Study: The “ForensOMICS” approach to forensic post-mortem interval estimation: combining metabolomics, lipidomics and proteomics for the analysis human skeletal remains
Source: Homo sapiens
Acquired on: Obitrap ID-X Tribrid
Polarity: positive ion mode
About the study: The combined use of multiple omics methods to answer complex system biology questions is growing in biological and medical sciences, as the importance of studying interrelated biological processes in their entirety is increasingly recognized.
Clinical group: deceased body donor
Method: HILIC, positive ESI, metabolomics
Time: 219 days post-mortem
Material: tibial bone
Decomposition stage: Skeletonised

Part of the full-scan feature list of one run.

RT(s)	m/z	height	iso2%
415	446.259	3.2e4	-
415	735.022	3.2e4	-
415	103.955	3.1e4	-
417	372.259	1.6e5	-
417	115.086	1.1e5	-
417	721.505	1.0e5	-
417	629.470	9.0e4	-
417	593.087	8.5e4	-
417	717.522	8.1e4	-
417	467.802	7.1e4	-
417	607.457	6.6e4	-
417	673.496	6.6e4	-
417	828.514	6.6e4	-
417	422.384	5.7e4	-
417	636.496	5.4e4	-
417	688.936	5.1e4	-
417	804.489	4.9e4	-
417	582.704	4.5e4	-
417	141.958	4.4e4	-
417	386.239	4.1e4	-
417	583.743	4.1e4	-
417	690.995	3.9e4	-
417	679.433	3.8e4	-
417	785.493	3.5e4	-
417	172.108	3.4e4	-
418	370.736	3.2e4	-
418	173.459	6.9e4	-
419	178.143	9.6e4	-
419	469.862	4.3e4	-
419	327.166	4.0e4	-
419	569.068	3.8e4	-
420	173.461	2.2e5	-
420	134.117	1.1e5	-
420	111.055	8.1e4	-
420	145.954	7.4e4	-
420	178.122	7.2e4	-
420	815.076	6.3e4	-
420	820.512	6.2e4	-
420	330.165	6.0e4	-
420	420.405	5.7e4	-
420	401.763	5.7e4	-
420	761.547	5.4e4	-
420	669.754	4.8e4	-
420	837.089	4.4e4	-
420	534.312	4.3e4	-
420	685.564	3.8e4	-
420	146.100	3.5e4	-
420	536.488	3.4e4	-
420	578.369	3.6e4	-
421	946.152	6.9e4	-
421	651.985	5.5e4	-
421	936.569	4.1e4	-
421	887.608	4.0e4	-
421	564.071	3.9e4	-
421	713.009	3.8e4	-
421	622.480	3.2e4	-
424	637.114	4.6e4	-
424	651.454	3.6e4	-
425	563.430	6.1e4	-
425	670.089	5.7e4	-
425	612.760	5.4e4	-
425	666.921	4.5e4	-
425	724.515	4.0e4	-
425	519.376	4.0e4	-
425	844.585	4.0e4	-
425	342.212	3.6e4	-
425	305.303	3.4e4	-
425	103.955	3.4e4	-
425	929.575	3.3e4	-
425	806.075	3.1e4	-
427	510.826	6.1e4	-
427	583.744	4.3e4	-
427	601.714	3.7e4	-
427	469.800	2.5e5	-
427	173.460	2.1e5	-
427	427.814	1.8e5	-
427	451.789	1.4e5	-
427	468.815	1.1e5	-
427	196.144	1.1e5	-
427	673.997	6.8e4	-
427	305.157	5.9e4	-
427	451.814	5.4e4	-
427	535.837	5.1e4	-
427	629.972	4.6e4	-
427	578.746	4.4e4	-
427	965.716	4.2e4	-
427	624.539	3.9e4	-
427	554.393	3.6e4	-
427	592.389	3.5e4	-
427	732.960	3.3e4	-
427	370.736	3.2e4	-
427	130.162	3.1e4	-
428	139.988	2.2e5	-
428	472.797	2.2e5	-
428	488.822	9.9e4	-
428	412.783	7.8e4	-
428	487.810	6.8e4	-
428	186.956	5.0e4	-
428	424.363	4.7e4	-
428	393.210	4.4e4	-
428	430.793	4.1e4	-
428	668.983	3.6e4	-
428	658.477	3.4e4	-
428	696.512	3.2e4	-
428	161.969	6.3e4	-
429	280.867	6.9e4	-
429	142.991	5.0e4	-
429	304.885	4.6e4	-
430	473.798	4.5e4	-
431	143.959	1.6e5	-
431	496.814	1.1e5	-
431	588.722	9.6e4	-
431	308.887	8.9e4	-
431	685.645	7.1e4	-
431	493.817	6.9e4	-
431	464.633	3.9e4	-
431	522.774	3.9e4	-
431	640.738	3.8e4	-
432	688.640	3.7e4	-
432	141.983	8.1e4	-
433	140.995	1.2e5	-
433	587.738	2.4e5	-
433	429.810	7.2e4	-
433	585.743	6.5e4	-
433	680.804	5.0e4	-
434	687.639	2.2e5	-
434	568.716	1.6e5	-
434	118.097	1.5e5	-
434	454.787	1.0e5	-
434	428.798	9.3e4	-
434	804.566	8.8e4	-
434	408.788	8.0e4	-
434	527.715	6.8e4	-
434	741.465	5.9e4	-
434	878.565	4.1e4	-
434	714.318	3.8e4	-
434	600.382	3.8e4	-
434	538.798	3.7e4	-
434	370.735	3.6e4	-
434	130.162	3.5e4	-
434	665.796	3.4e4	-
435	837.089	3.3e4	-
436	598.084	3.5e4	-
436	740.037	3.2e4	-
438	173.462	1.5e5	-
438	141.077	4.0e4	-
438	626.396	3.4e4	-
438	289.237	3.3e4	-
438	283.875	3.3e4	-
438	572.932	3.3e4	-
439	902.626	4.5e4	-
439	200.139	3.7e4	-
439	614.483	3.2e4	-
439	784.062	3.2e4	-
439	478.774	3.1e4	-
440	785.492	3.1e4	-
441	189.069	8.4e4	-
441	494.318	4.1e4	-
442	142.086	1.6e5	-
442	141.065	6.5e4	-
442	443.340	4.9e4	-
442	594.946	4.9e4	-
442	568.399	4.8e4	-
442	585.443	4.7e4	-
442	173.103	4.1e4	-
442	342.212	3.7e4	-
442	328.266	3.7e4	-
442	123.055	3.6e4	-
442	540.446	3.6e4	-
442	718.024	3.3e4	-
442	562.342	3.3e4	-
443	306.891	2.1e5	-
443	186.981	1.6e5	-
443	638.699	1.5e5	-
443	141.958	1.4e5	-
443	301.888	9.2e4	-
443	585.742	5.3e4	-
444	154.097	4.9e4	-
444	481.261	3.8e4	-
445	583.744	3.8e4	-
446	597.750	3.2e4	-
446	384.188	7.0e4	-
446	538.798	5.2e4	-
446	885.548	3.5e4	-
446	474.290	3.2e4	-
446	822.572	3.2e4	-
447	215.138	1.4e5	-
447	428.798	1.2e5	-
447	527.714	5.0e4	-
447	494.319	4.7e4	-
447	589.759	3.8e4	-
447	607.959	3.7e4	-
447	673.997	3.7e4	-
447	511.830	3.5e4	-
447	921.690	3.1e4	-
447	629.972	3.7e4	-
447	436.399	3.7e4	-
448	159.124	3.6e4	-
448	820.511	3.3e4	-
449	597.046	3.4e4	-
